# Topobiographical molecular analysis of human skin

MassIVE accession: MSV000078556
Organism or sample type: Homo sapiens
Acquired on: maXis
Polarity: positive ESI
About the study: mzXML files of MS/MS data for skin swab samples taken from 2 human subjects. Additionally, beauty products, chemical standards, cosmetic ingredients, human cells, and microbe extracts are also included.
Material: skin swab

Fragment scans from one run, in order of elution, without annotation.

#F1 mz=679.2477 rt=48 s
337.102/523  338.107/144
364.140/49  365.134/1000
366.138/277  366.203/42
367.142/83  670.771/46

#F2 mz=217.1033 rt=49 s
105.034/192  110.956/79
116.069/109  124.046/86
139.074/86  140.909/83
150.008/86  152.031/94
161.009/90  168.992/90
179.110/102  180.897/71
181.087/98  183.099/83
197.001/83  198.968/49
199.021/75  205.037/90
207.914/79  215.187/71
217.102/1000

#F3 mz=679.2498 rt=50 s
243.096/43  248.038/43
337.104/682  338.102/227
365.134/1000  366.136/479
367.139/69

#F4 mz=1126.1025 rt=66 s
117.055/57  118.061/49
132.078/51  144.080/44
146.061/247  147.066/44
188.068/1000  189.067/42
205.095/704  206.098/73
210.079/71  249.058/53
321.931/44  407.049/42
416.444/53  453.938/66
543.971/60  656.462/49
706.856/55  789.974/68
922.008/344  923.030/172
930.793/46

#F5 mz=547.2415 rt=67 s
118.062/50  130.061/55
142.061/55  143.072/66
144.079/130  145.899/50
146.059/469  147.060/47
155.066/64  159.088/171
160.097/52  163.073/52
170.064/57  178.999/50
187.835/50  188.069/751
188.129/59  189.070/161
190.075/47  199.058/55
205.097/1000  206.097/116
206.127/64  228.983/55
247.931/55  337.106/220
338.102/69  338.137/57
365.131/88  372.995/55
377.065/50  470.979/52
499.127/57  517.972/50
526.979/45  527.493/55

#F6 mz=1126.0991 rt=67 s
115.050/45  144.079/96
146.057/41  147.061/48
159.089/60  188.070/1000
189.071/193  205.097/820
206.102/91  678.997/41
790.005/46  922.013/493
923.009/220

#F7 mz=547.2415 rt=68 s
118.063/61  146.059/222
147.061/46  170.056/50
188.069/854  189.072/124
190.075/50  205.096/1000
206.099/169  207.110/68
337.102/177  365.132/76
526.986/54

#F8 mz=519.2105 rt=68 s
105.034/72  116.048/66
118.064/176  130.063/60
133.089/72  142.062/81
143.068/45  144.083/209
146.059/719  147.062/60
159.089/72  166.087/57
170.062/66  171.058/66
188.068/767  189.073/161
192.033/57  205.096/1000
206.098/96  207.107/81
208.115/60  224.061/69
224.094/57  225.110/66
256.979/63  267.057/63
337.105/191  351.064/66
365.134/54  393.075/63
480.489/72  498.503/69
499.007/69  507.509/81
507.983/78

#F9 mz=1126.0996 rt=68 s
144.079/77  146.059/131
159.092/80  188.069/943
189.070/79  205.095/1000
206.098/225  207.098/56
677.973/51  789.994/90
922.009/322  923.018/156
924.019/53

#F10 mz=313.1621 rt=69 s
105.032/263  106.034/40
122.026/48  124.079/63
135.080/53  143.075/58
149.058/1000  150.060/98
155.098/50  173.980/55
177.030/58  177.090/198
188.078/60  229.013/48
234.056/58  235.940/48
293.003/58  294.098/50
295.009/50  298.114/55
303.157/48  310.978/58
313.162/133

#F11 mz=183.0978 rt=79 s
95.087/35  96.053/35
97.967/119  98.974/43
99.043/41  101.951/37
105.029/32  113.056/37
113.963/30  114.954/32
115.980/33  116.969/35
117.973/41  118.049/30
123.018/33  123.041/37
125.098/30  127.053/35
133.034/48  136.036/30
137.097/37  138.045/33
140.947/67  141.958/100
143.992/37  146.931/35
147.076/33  153.060/35
155.065/33  159.970/45
163.075/32  164.971/37
165.089/97  181.051/37
181.085/72  183.098/1000

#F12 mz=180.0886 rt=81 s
76.904/241  97.970/229
105.029/193  106.034/398
112.987/241  118.042/289
125.094/265  131.976/301
134.946/301  141.957/253
143.068/265  143.104/723
147.042/229  148.040/349
149.036/253  150.020/229
153.052/265  157.971/289
159.966/265  161.007/241
161.105/301  163.029/289
165.092/301  171.085/1000
174.041/229  178.065/289
178.096/217  180.091/530

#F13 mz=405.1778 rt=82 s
88.879/69  108.996/86
129.017/86  137.023/76
141.025/109  143.013/66
145.022/89  151.050/79
153.979/76  155.032/109
156.993/83  159.032/135
173.044/277  180.085/66
181.051/96  189.041/66
189.123/69  193.158/76
199.064/152  217.101/102
218.080/69  242.112/92
245.067/1000  247.049/92
258.092/66  263.078/558
264.076/106  269.229/66
299.062/73  329.123/89
341.164/69  342.179/92
359.166/304  360.175/66
362.076/73  385.095/66

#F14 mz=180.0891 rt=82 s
97.968/212  100.035/179
106.034/128  108.992/154
109.040/192  111.888/160
118.043/154  125.055/122
125.097/135  133.052/160
134.098/128  139.960/224
141.955/173  143.105/795
144.061/199  147.011/160
147.042/122  149.057/160
158.965/135  159.085/160
159.973/83  162.076/135
163.934/186  170.066/179
171.084/481  171.126/135
172.090/192  178.093/359
180.090/1000

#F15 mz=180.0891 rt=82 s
97.966/202  99.964/192
105.066/260  107.086/192
109.040/260  113.961/183
115.971/183  118.042/433
121.064/240  125.090/183
126.096/212  129.024/183
132.002/212  137.021/202
141.021/163  141.955/654
142.063/192  143.104/577
144.109/240  162.079/183
164.074/221  165.083/336
171.084/740  172.066/269
172.086/231  173.045/192
178.094/183  180.088/1000

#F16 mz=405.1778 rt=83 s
105.027/72  108.991/72
138.080/89  149.022/79
163.074/86  171.027/76
181.052/258  197.043/144
199.063/323  205.018/72
214.026/79  215.021/213
217.072/230  218.076/69
225.041/69  227.058/117
228.063/72  229.118/82
233.076/69  245.067/1000
246.068/172  251.043/72
255.012/76  258.009/72
262.708/69  263.080/326
264.088/79  267.051/69
294.146/72  323.174/76
326.097/148  341.159/192
359.177/241  385.134/86
391.197/86  395.100/76

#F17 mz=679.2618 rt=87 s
132.100/60  300.342/41
337.101/818  338.106/98
365.133/1000  366.134/308
367.132/81  416.091/49
487.526/41  584.552/43

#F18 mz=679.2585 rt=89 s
189.025/40  337.103/670
338.106/107  339.115/52
365.134/1000  366.137/145
367.137/43  446.076/40
651.544/48

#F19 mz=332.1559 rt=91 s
105.033/340  117.005/45
145.101/50  149.058/1000
150.063/248  179.035/59
198.013/47  249.097/57
279.224/45  285.178/45
293.007/45  301.077/47
303.085/52  307.113/47
317.066/47

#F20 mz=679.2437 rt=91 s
221.098/66  224.981/64
243.103/46  283.027/48
313.205/50  315.108/40
333.212/44  335.178/42
337.103/493  338.105/98
344.011/42  365.133/1000
366.140/260  379.954/44
383.170/40  473.030/40
518.219/40  521.192/42
651.534/40

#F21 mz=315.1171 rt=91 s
105.032/243  149.059/1000
150.061/127  177.090/341
178.097/51  313.158/121

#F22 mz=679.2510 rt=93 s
155.031/51  199.038/56
204.093/49  223.074/45
243.093/71  267.122/47
337.102/602  337.156/60
338.107/109  365.134/1000
366.138/216  366.191/47
367.130/60  367.167/42
383.137/60  396.829/53
425.032/45  429.219/51
432.984/45  475.165/42
490.767/42  507.700/47
565.964/49  601.024/47
660.236/45  674.019/58

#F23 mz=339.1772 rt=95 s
163.075/111  181.082/224
337.103/1000

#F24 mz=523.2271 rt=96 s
132.114/96  172.017/76
207.038/80  215.022/56
225.116/100  283.021/76
285.038/92  293.089/84
299.031/80  337.100/144
338.107/152  343.050/76
365.070/84  365.135/1000
365.766/84  366.136/232
367.006/76  381.106/76
405.718/100  453.997/80
464.116/52  491.485/112
499.504/76  508.001/76
521.259/100

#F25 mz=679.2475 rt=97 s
130.976/42  181.087/62
197.027/44  218.090/51
267.044/42  276.004/42
285.038/44  294.115/44
320.019/49  334.174/49
337.105/574  338.106/146
339.100/42  365.133/1000
366.139/537  367.149/64
383.095/60  465.086/46
477.095/46  510.136/46
593.556/49  651.530/49
677.197/49

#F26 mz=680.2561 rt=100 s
105.036/53  197.010/43
215.056/45  229.031/41
297.116/41  316.108/43
321.118/47  337.104/664
338.104/158  339.022/41
339.108/82  356.198/41
365.133/1000  366.138/226
367.148/97  386.196/45
401.902/43  428.063/41
442.104/41  575.564/58
648.154/45  676.959/45

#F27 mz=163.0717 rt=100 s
95.085/64  105.033/174
120.046/50  127.076/44
131.044/53  132.956/46
137.093/110  143.996/48
148.107/41  152.038/80
155.039/55  161.100/53
163.074/1000

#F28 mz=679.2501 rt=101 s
197.015/45  337.104/734
338.109/65  365.133/1000
366.135/324  367.142/62
374.305/40  381.098/42
385.457/45  439.529/42
456.134/51  511.092/42
614.926/51

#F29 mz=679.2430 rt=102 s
163.080/40  253.956/51
285.027/46  335.214/71
337.103/810  338.107/115
339.115/63  362.177/46
365.133/1000  366.138/463
367.138/81  367.254/40
368.146/46  379.385/51
383.090/44  413.261/40
506.245/51  509.076/46
571.127/42  575.011/46
672.920/53

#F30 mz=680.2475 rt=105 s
337.103/514  338.106/125
365.135/1000  366.138/254
367.145/49

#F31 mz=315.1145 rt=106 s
102.094/68  105.032/367
106.036/50  134.100/46
138.978/48  149.059/1000
150.059/132  151.038/57
151.059/46  177.092/178
179.089/43  198.052/43
220.076/55  239.231/52
244.043/55  253.038/57
261.016/43  285.071/43
291.030/66  296.078/52
300.181/46  313.160/173

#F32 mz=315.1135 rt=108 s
104.879/41  105.032/279
149.058/1000  150.062/88
168.032/47  177.090/180
195.039/43  313.160/211

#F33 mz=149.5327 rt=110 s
93.030/196  105.032/1000
106.034/187  110.011/159
125.033/252  130.869/206
136.986/178  137.054/196
138.040/234

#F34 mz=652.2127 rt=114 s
110.070/47  115.084/43
139.084/45  142.972/41
163.080/41  224.031/43
227.089/41  229.076/45
246.072/53  283.061/41
294.968/47  305.102/41
317.963/47  337.104/1000
337.146/73  338.106/295
339.114/77  353.071/47
358.073/41  362.954/41
365.133/102  366.141/47
398.188/41  428.083/43
433.075/43  465.498/49
530.827/49  555.509/55
566.575/53  580.914/65
632.673/47  633.569/47
646.530/45  650.291/49

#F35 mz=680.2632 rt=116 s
337.102/524  338.105/94
365.134/1000  366.137/237
390.148/41  576.576/51
601.229/46

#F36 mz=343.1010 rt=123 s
105.032/327  106.034/52
163.074/1000  164.077/111
181.049/302  182.051/49
199.059/50  325.089/86

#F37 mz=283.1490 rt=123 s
106.028/75  107.042/69
109.034/72  121.099/57
125.124/60  130.976/57
145.072/69  151.037/57
159.093/57  160.994/57
166.059/54  169.020/54
174.093/57  175.078/66
183.091/69  186.997/66
201.094/69  210.030/54
215.050/54  225.109/57
235.043/63  239.056/72
239.129/63  245.047/63
247.240/57  255.034/75
261.029/66  263.134/69
265.008/54  265.066/66
265.244/60  266.044/92
266.135/52  267.116/63
281.137/100  283.152/1000

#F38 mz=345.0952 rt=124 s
101.058/41  105.032/470
106.036/98  122.035/44
123.003/46  123.043/50
128.043/42  143.044/42
153.067/41  163.074/1000
164.076/53  165.054/57
165.077/46  171.019/41
177.051/42  193.048/265
194.046/52  194.092/46
195.103/46  205.045/57
217.038/41  221.046/70
252.166/42  257.088/41
279.074/41  285.078/64
317.113/59  327.082/94
328.095/94  329.170/42
339.205/44  343.195/50

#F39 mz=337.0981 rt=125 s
99.079/39  110.026/44
113.056/37  118.064/37
126.036/31  128.070/31
129.103/35  134.985/37
141.037/42  141.126/34
153.057/40  159.080/31
163.001/39  171.097/174
176.060/32  188.069/32
203.052/31  217.092/31
219.154/31  227.988/27
248.022/34  248.088/40
257.070/37  257.246/32
264.060/31  265.024/39
269.147/50  276.139/31
294.036/32  303.074/32
317.104/24  334.160/32
335.177/39  337.102/1000

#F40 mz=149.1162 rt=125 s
105.032/1000  106.036/122
108.056/160  117.089/265
131.051/122  132.001/271
139.030/127  145.017/116
149.119/138
